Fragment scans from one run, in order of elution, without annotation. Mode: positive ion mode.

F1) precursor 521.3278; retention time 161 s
519.149:663 519.081:742 518.281:505 505.187:485 485.185:594 416.245:465 411.222:485 359.061:455 281.135:999 267.169:603 247.136:554 212.104:495 207.035:534 159.086:455

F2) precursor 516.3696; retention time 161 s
500.724:253 500.280:472 499.279:999 464.286:239 460.277:263 444.422:244 433.750:288 395.059:303 352.029:249 283.177:268 270.074:259 183.066:259 183.006:239 170.021:333

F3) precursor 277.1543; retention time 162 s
275.111:274 258.252:340 258.172:300 192.021:340 190.084:366 167.081:327 166.110:307 144.993:346 136.060:274 127.050:274 120.082:999 104.056:300 103.055:313 84.909:372

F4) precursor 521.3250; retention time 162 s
457.175:357 450.074:371 415.259:335 379.105:357 360.054:321 340.127:335 309.131:335 285.109:335 283.077:406 271.112:999 265.148:378 197.053:357 159.014:328 114.058:392

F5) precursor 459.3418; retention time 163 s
369.116:383 309.183:338 303.051:346 271.105:360 265.158:646 243.142:330 221.136:579 182.038:315 177.114:999 169.094:315 151.099:346 133.087:729 119.050:315 117.091:308

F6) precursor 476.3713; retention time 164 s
461.284:110 460.288:304 459.277:999 434.177:96 371.221:196 336.839:83 309.190:96 268.072:93 261.110:105 221.132:118 177.130:91 177.110:123 133.087:215 131.074:86

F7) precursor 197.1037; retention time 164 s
188.067:754 179.073:596 171.042:754 157.065:684 134.841:280 133.084:789 131.087:315 131.044:456 125.076:999

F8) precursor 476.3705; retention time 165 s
460.280:339 459.366:104 459.277:999 415.248:106 387.136:90 353.212:101 303.152:90 265.159:114 222.041:92 221.131:140 177.112:165 175.091:89 133.087:188 132.935:97

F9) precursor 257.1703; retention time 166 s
255.123:531 239.229:481 239.100:544 223.104:733 211.138:481 207.135:430 204.138:620 199.092:531 197.078:999 181.057:658 155.105:556 136.078:481 109.107:569 99.044:582

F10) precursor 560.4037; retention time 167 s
557.316:184 544.307:413 543.297:999 503.292:176 468.808:176 349.186:194 343.097:311 333.095:191 273.130:176 199.064:173 181.044:272 166.092:201 160.102:173 123.046:194

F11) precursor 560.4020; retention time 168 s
546.330:124 545.316:166 544.297:606 543.300:999 538.058:189 499.335:124 458.186:143 437.236:151 394.209:124 393.217:126 349.184:201 199.103:170 181.050:350 111.885:120

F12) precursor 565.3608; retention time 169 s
565.360:485 563.341:306 563.144:999 545.302:289 503.332:306 498.704:289 433.187:329 384.135:289 365.067:375 355.987:300 353.217:300 245.023:300 219.064:289 177.052:289

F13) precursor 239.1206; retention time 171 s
237.111:674 224.116:637 220.112:587 219.101:999 215.749:537 215.063:774 205.052:587 199.095:649 176.999:549 169.096:824 166.079:649 154.962:574 145.062:512 109.103:649

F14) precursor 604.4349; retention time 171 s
588.341:201 587.326:999 525.302:181 437.293:191 435.418:175 404.097:168 393.214:264 307.157:198 281.131:175 257.022:185 239.146:191 209.133:185 151.048:178 147.083:175

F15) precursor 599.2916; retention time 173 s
597.372:500 597.008:647 587.322:764 525.097:510 492.043:519 405.194:519 399.153:539 338.071:578 271.026:529 255.128:500 249.115:999 225.112:539 205.095:519 190.100:548

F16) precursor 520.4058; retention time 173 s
504.332:378 503.305:542 477.135:328 355.218:385 279.150:342 243.102:357 229.077:364 219.099:999 175.994:328 174.028:328 165.928:457 151.087:364 103.057:371 77.974:321

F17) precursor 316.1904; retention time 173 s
314.143:813 305.155:728 299.039:813 297.177:742 285.166:685 279.134:999 278.080:685 277.088:742 265.161:771 264.918:642 247.096:885 197.110:685 190.166:685 181.052:728

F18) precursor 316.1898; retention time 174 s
314.105:703 298.166:886 281.248:662 273.068:802 271.072:858 261.139:872 260.910:816 253.138:774 211.069:999 204.093:718 177.055:816 149.059:648 133.006:703 132.103:760

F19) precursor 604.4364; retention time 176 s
589.325:303 588.326:521 587.321:999 547.338:557 543.325:297 499.276:303 447.132:327 349.219:394 343.199:303 321.142:315 287.129:279 239.161:279 208.104:303 103.055:321

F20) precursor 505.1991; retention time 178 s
503.235:336 502.168:328 461.161:350 341.126:544 241.064:365 237.128:380 210.159:343 209.152:835 191.143:999 177.092:350 163.080:343 145.103:343 133.100:656 115.067:321

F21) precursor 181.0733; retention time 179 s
172.985:549 171.064:433 160.069:849 153.183:516 149.064:999 141.953:566 123.082:516 120.065:616

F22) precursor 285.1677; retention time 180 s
283.170:967 265.158:741 261.245:677 243.223:693 241.080:709 158.999:677 151.111:757 145.122:773 137.058:757 131.001:645 124.057:709 123.033:709 119.966:999 115.040:741

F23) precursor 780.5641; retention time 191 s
763.428:694 706.733:860 702.834:708 674.901:763 669.211:805 664.026:902 434.223:833 419.236:694 357.081:999 347.181:805 343.165:874 183.098:763 175.043:694 137.060:708

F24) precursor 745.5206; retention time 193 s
742.412:999 650.263:642 650.202:629 648.215:654 541.375:678 527.143:728 398.664:728 329.116:629 297.243:642 271.115:728 233.073:642 196.107:728 175.035:629 123.080:605

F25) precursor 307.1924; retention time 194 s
305.187:649 305.131:799 291.276:574 291.167:612 281.115:999 270.091:624 259.162:637 235.178:612 214.104:811 186.967:562 177.045:712 174.141:712 151.034:574 118.091:836

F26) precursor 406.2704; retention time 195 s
404.215:816 404.204:708 395.726:999 395.229:907 373.212:474 367.112:541 357.134:483 285.100:466 269.146:491 239.725:466 210.116:458 193.048:466 181.052:733 166.095:491

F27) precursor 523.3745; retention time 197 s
521.295:917 512.271:950 503.133:819 502.754:852 498.257:819 491.258:868 473.266:967 470.271:982 459.296:868 387.131:868 360.202:819 316.689:999 277.089:933 219.069:884

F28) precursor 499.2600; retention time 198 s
496.674:785 478.723:714 459.769:928 406.032:999 382.110:699 376.108:814 297.074:771 292.070:799 256.086:742 251.157:899 181.047:756 139.036:914 113.034:714 111.043:699

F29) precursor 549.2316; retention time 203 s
547.187:784 547.154:799 511.244:845 497.142:907 423.246:799 382.106:677 337.106:999 335.107:677 287.801:707 226.982:723 214.055:661 166.085:968 139.043:661 109.099:723

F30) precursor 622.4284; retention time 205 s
620.369:999 619.869:786 611.350:370 600.324:233 481.270:366 437.230:275 434.767:241 377.205:241 363.185:262 345.170:258 343.105:341 340.135:233 181.050:241 177.111:504

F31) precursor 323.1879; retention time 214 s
321.166:698 321.138:999 287.126:739 271.102:616 269.156:657 263.118:684 261.101:602 231.139:698 225.149:602 215.183:616 215.134:588 210.119:588 181.055:807 122.075:602

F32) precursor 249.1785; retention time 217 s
247.134:585 240.114:844 233.064:706 217.143:207 216.127:448 214.769:913 211.078:603 207.195:430 207.138:947 191.024:965 180.065:810 178.089:672 117.109:999 114.961:672

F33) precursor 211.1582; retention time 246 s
195.121:835 193.082:744 191.110:654 185.116:999 177.055:817 176.093:999 165.058:472 154.079:944 149.062:726 135.117:926 133.103:926 122.064:454 119.016:599 99.047:781

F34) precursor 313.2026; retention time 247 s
311.130:345 277.136:295 270.105:266 250.103:259 243.190:273 213.119:403 212.201:999 193.907:230 185.078:381 174.996:352 167.108:280 131.942:309 119.084:302 118.041:403

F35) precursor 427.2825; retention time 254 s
425.251:999 425.160:451 400.360:461 389.175:451 377.234:480 289.100:538 280.139:518 263.143:615 249.147:518 183.058:432 147.047:423 134.092:423 123.042:490 109.068:423

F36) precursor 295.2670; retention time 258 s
293.236:473 293.173:333 278.227:286 247.050:280 239.055:293 201.114:286 161.134:266 160.133:999 157.940:273 151.115:266 149.054:300 128.919:306 123.045:353 114.086:346

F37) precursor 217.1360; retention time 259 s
197.235:999 194.128:347 193.004:306 176.899:184 146.100:836 123.011:673

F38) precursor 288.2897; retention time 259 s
273.209:221 271.188:216 270.250:221 252.230:999 234.215:221 227.199:221 222.220:221 193.187:250 179.106:293 174.131:235 163.123:245 146.115:230 144.106:269 106.067:250

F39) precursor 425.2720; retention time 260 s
423.297:312 423.233:999 423.190:759 407.280:328 367.178:376 361.276:384 335.111:576 332.116:392 320.990:352 277.096:344 273.194:360 266.135:431 196.074:336 152.001:328

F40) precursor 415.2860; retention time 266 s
398.219:535 385.187:585 379.238:454 361.241:464 312.300:504 228.145:535 227.126:999 217.088:494 191.068:464 171.104:575 167.076:434 145.019:444 119.088:555 97.104:484

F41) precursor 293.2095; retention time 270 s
275.158:511 260.163:366 251.206:389 251.146:397 247.081:343 240.186:359 234.858:397 227.172:359 160.132:999 153.053:351 126.034:442 123.049:328 109.066:359 105.072:397

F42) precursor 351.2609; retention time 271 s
349.197:999 336.220:634 309.170:682 306.151:634 297.041:777 251.120:619 238.173:777 220.098:840 217.153:634 195.095:634 194.101:872 132.906:698 128.928:809 119.077:634

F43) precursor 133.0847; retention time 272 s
131.065:469 120.024:999 118.059:224 113.965:958 106.063:815

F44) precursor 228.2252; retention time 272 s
219.116:566 218.101:505 211.130:463 211.064:463 206.106:587 201.105:515 197.109:505 193.160:999 185.105:587 175.146:803 138.095:463 137.091:463 128.953:463 113.019:474

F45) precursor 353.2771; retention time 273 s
351.213:999 351.176:870 346.118:272 335.140:353 334.292:279 334.208:285 329.196:231 291.154:245 233.156:272 199.092:258 163.075:245 161.101:394 137.025:272 93.071:285

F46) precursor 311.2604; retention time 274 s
309.201:513 295.225:513 295.183:662 294.180:527 291.207:500 278.245:999 277.062:486 275.197:554 254.017:527 215.110:500 195.203:716 192.095:689 187.116:594 109.110:756

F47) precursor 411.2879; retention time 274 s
409.247:761 364.190:681 363.010:666 342.142:999 335.205:697 301.181:777 278.894:697 240.156:697 229.159:840 185.124:713 175.080:793 167.063:650 155.108:697 135.001:666

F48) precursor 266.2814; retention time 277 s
249.144:688 248.240:721 248.080:786 246.109:721 233.053:835 217.766:721 211.055:786 139.981:835 135.076:606 130.158:737 128.991:737 123.106:802 107.053:999 97.064:835

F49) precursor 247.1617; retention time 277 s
245.183:682 245.102:619 236.165:476 225.035:634 223.114:587 219.143:714 217.120:650 204.976:507 204.956:428 184.042:285 179.063:856 147.040:682 127.016:999 91.057:491

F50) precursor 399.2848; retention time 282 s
397.295:705 397.267:808 389.193:779 351.262:735 323.176:764 309.209:720 281.139:793 274.189:735 227.130:779 211.126:999 200.133:881 191.121:749 154.102:749 147.059:720

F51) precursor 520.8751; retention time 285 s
519.367:510 519.313:759 519.217:822 518.276:686 503.335:999 463.250:489 375.176:520 351.221:510 335.188:551 317.147:489 293.212:489 293.171:530 254.144:645 109.068:489

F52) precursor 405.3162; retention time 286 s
403.242:787 403.207:903 403.159:749 388.125:787 353.271:864 349.734:864 343.207:999 309.089:826 282.037:864 275.927:922 207.098:769 181.084:730 163.075:826 108.087:883

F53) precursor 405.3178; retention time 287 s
403.238:737 383.174:933 377.195:999 373.201:688 351.251:737 343.108:753 319.690:688 297.154:721 277.126:721 275.105:704 257.138:949 242.129:802 189.013:721 147.047:819

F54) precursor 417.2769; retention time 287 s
415.293:420 401.248:579 399.239:999 388.173:411 379.149:411 375.211:437 374.186:437 369.217:395 301.195:386 229.135:386 227.146:411 214.113:378 107.084:378 92.939:420

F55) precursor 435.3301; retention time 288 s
433.722:439 433.260:999 424.194:447 419.283:471 415.234:504 399.233:344 309.090:312 299.839:328 278.184:400 243.149:407 209.048:376 171.134:511 168.074:328 167.015:344

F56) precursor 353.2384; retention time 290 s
351.280:817 335.217:726 325.670:999 310.950:763 295.188:672 295.048:872 291.205:726 289.082:890 283.818:672 267.094:999 233.153:890 186.054:890 165.091:981 141.111:890

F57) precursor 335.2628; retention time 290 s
333.209:616 316.237:716 314.879:666 312.117:815 299.233:882 289.096:583 288.136:999 280.272:699 279.154:599 268.106:815 245.073:766 205.158:732 183.093:849 124.082:799

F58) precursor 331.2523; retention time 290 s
329.167:354 313.204:370 236.113:393 222.196:362 209.051:346 189.112:338 183.147:425 171.102:999 151.085:385 149.139:401 129.093:322 125.088:315 102.048:393 99.082:448

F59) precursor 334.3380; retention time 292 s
317.287:271 316.285:999 299.284:126 298.280:201 280.275:131 251.242:143 239.239:133 239.098:118 222.060:138 221.032:156 158.959:110 148.091:115 145.046:133 109.095:118

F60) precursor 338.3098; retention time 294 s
330.765:699 318.282:739 309.146:899 297.161:859 294.153:940 293.212:999 278.214:959 262.999:959 244.990:679 209.077:699 201.863:699 169.094:799 157.120:839 148.128:940

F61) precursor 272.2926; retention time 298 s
255.250:238 254.246:999 225.244:87 224.234:178 207.121:73 182.120:88 175.004:71 166.077:68 142.999:73 140.061:71 125.099:107 124.111:68 120.996:73 116.844:79

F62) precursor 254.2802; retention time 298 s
237.233:817 235.166:654 224.015:672 221.029:781 219.139:654 215.999:690 213.014:672 196.141:908 193.117:781 177.159:944 172.852:999 133.087:836 115.040:799 95.086:599

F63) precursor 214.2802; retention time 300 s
201.088:622 194.001:606 153.095:671 145.901:999 145.869:377 112.082:164

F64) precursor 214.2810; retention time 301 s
212.201:827 211.987:656 201.120:390 193.016:936 185.105:999 183.085:656 170.149:609 168.123:734 166.065:734 156.069:468 150.997:640 144.087:780 142.073:827 105.037:796

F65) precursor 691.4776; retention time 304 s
632.038:892 558.738:892 547.265:945 478.154:945 436.272:874 430.166:981 373.201:981 347.193:874 328.157:999 282.188:928 238.252:838 234.142:928 207.105:892 188.117:838

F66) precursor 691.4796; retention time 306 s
671.364:863 614.387:908 542.692:772 435.237:817 400.742:742 368.169:908 367.254:787 366.161:999 293.188:711 270.890:757 266.184:742 265.208:908 263.105:742 194.106:893

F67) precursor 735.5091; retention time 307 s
733.385:999 651.311:684 629.659:712 563.353:629 531.260:684 474.086:643 388.201:698 377.228:671 339.226:794 227.136:753 221.148:657 213.104:616 209.117:684 161.134:780

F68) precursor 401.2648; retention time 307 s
379.165:737 367.201:583 361.155:999 359.693:571 357.210:547 345.223:559 339.200:583 336.125:619 283.121:571 281.106:631 233.035:571 196.069:666 171.136:559 133.082:571

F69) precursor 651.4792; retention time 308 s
649.411:902 649.368:999 610.349:532 515.173:565 459.290:554 443.254:543 377.199:521 335.177:619 249.144:641 221.139:619 208.122:565 179.079:532 143.033:608 109.066:521

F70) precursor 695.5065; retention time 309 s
693.456:425 693.390:737 693.369:999 677.409:404 663.716:361 651.082:333 650.321:347 639.274:340 565.401:340 505.154:432 416.239:326 377.241:333 236.107:383 181.085:347

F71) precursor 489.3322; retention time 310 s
487.803:408 487.754:443 487.305:417 487.232:512 486.784:425 482.250:399 479.226:469 467.221:391 417.694:486 383.167:417 360.142:521 353.234:425 263.144:521 171.141:999

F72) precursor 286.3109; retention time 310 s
269.262:173 268.264:999 268.198:120 268.123:180 267.195:212 251.149:184 228.235:117 215.073:152 214.041:198 181.119:159 155.074:159 150.091:117 132.961:141 126.058:169

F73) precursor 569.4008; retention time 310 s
567.345:999 567.292:969 566.347:495 535.290:821 515.254:514 511.287:554 483.225:495 447.420:504 401.092:574 245.137:465 243.121:465 240.173:495 237.148:504 153.091:594

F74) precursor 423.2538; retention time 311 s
421.249:999 412.216:418 406.238:458 405.717:549 403.171:401 361.185:401 361.128:426 345.130:393 326.313:467 253.104:508 245.947:418 232.133:516 208.148:458 151.109:418

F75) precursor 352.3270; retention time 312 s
350.212:999 333.194:642 315.214:699 291.170:571 281.109:628 235.166:585 223.155:571 210.119:571 196.163:528 169.985:571 155.141:756 143.082:528 127.897:557 106.071:613

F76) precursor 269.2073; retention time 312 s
267.156:999 267.122:229 245.722:273 225.020:223 203.088:262 193.126:257 188.030:262 179.002:223 149.100:346 141.978:257 141.130:257 123.088:251 121.063:251 111.123:290

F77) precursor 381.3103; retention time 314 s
379.184:624 362.283:803 349.128:945 336.092:874 335.210:678 319.220:910 319.188:642 290.163:945 289.089:821 247.075:696 184.067:749 173.077:714 133.094:785 115.960:999

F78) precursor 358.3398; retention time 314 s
356.694:915 356.206:779 328.157:965 300.218:897 299.231:863 277.172:677 265.246:745 227.079:965 219.154:779 203.069:779 194.842:711 147.993:999 138.966:830 126.947:999

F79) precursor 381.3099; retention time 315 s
379.240:999 379.194:419 365.156:451 363.221:494 349.243:376 343.218:483 292.187:451 281.126:451 271.100:419 256.960:472 146.107:601 123.040:462 121.061:462 110.064:451

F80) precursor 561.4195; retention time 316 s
559.321:999 559.282:841 544.186:416 543.805:490 539.008:462 418.218:481 389.236:416 379.207:518 347.212:471 301.216:444 251.127:416 222.113:471 191.101:416 170.791:481

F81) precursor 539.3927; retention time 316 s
537.338:999 537.261:666 536.765:761 535.276:666 510.005:678 509.349:606 452.287:559 448.123:618 429.188:618 321.168:844 313.204:535 249.225:808 214.114:594 184.078:773

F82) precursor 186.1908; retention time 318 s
184.169:462 170.151:297 155.059:528 154.116:124 142.136:165 128.104:999

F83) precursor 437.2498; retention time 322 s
435.273:947 435.194:999 434.706:740 410.409:636 376.338:740 374.387:727 346.115:740 317.945:597 308.111:649 252.020:597 251.869:727 242.176:636 237.114:701 186.888:688

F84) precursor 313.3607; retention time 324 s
281.243:248 279.204:341 269.265:317 268.261:999 264.298:267 243.213:534 161.091:273 155.099:279 149.140:298 149.057:292 138.099:279 131.004:273 112.054:416 93.071:317

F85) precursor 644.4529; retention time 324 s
642.701:743 642.464:648 642.394:877 642.343:877 627.335:999 601.136:877 572.326:783 553.272:837 532.757:702 498.174:661 415.229:823 373.178:769 227.121:729 199.177:810

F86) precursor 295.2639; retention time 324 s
293.243:999 279.239:333 277.218:325 257.251:212 250.248:162 238.084:175 235.123:175 209.111:175 195.131:179 160.137:187 142.118:196 105.070:191 98.101:225 82.038:241

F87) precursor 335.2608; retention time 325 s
333.241:866 318.172:666 292.159:682 291.225:616 291.150:999 289.129:749 277.835:866 270.726:749 263.001:799 257.116:982 183.106:883 145.106:916 142.082:883 109.002:699

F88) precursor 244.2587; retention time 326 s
242.175:410 228.205:316 227.199:611 215.116:367 214.128:367 200.953:309 192.134:395 190.117:323 188.021:374 187.141:388 186.094:316 183.166:999 95.086:410 83.934:403

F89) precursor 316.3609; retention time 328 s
314.323:620 296.266:775 284.234:861 282.285:913 271.050:620 264.201:999 263.202:655 255.234:672 228.103:723 215.055:723 206.086:655 167.991:896 155.104:810 111.029:999

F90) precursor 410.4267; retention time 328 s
408.303:803 399.150:737 394.215:999 392.128:836 391.206:950 376.309:803 368.144:803 367.235:934 331.145:737 299.257:721 122.108:966 121.099:704 111.079:737 105.067:704

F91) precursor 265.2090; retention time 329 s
263.160:622 263.121:773 258.020:773 254.115:829 252.083:999 239.141:829 229.156:697 221.032:716 188.068:565 185.078:942 176.997:678 147.117:905 98.043:848 97.104:603

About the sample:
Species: Homo sapiens
Instrument: maXis
Extract: ethanol-water (1:1)
Material: skin swab
Clinical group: healthy
Method: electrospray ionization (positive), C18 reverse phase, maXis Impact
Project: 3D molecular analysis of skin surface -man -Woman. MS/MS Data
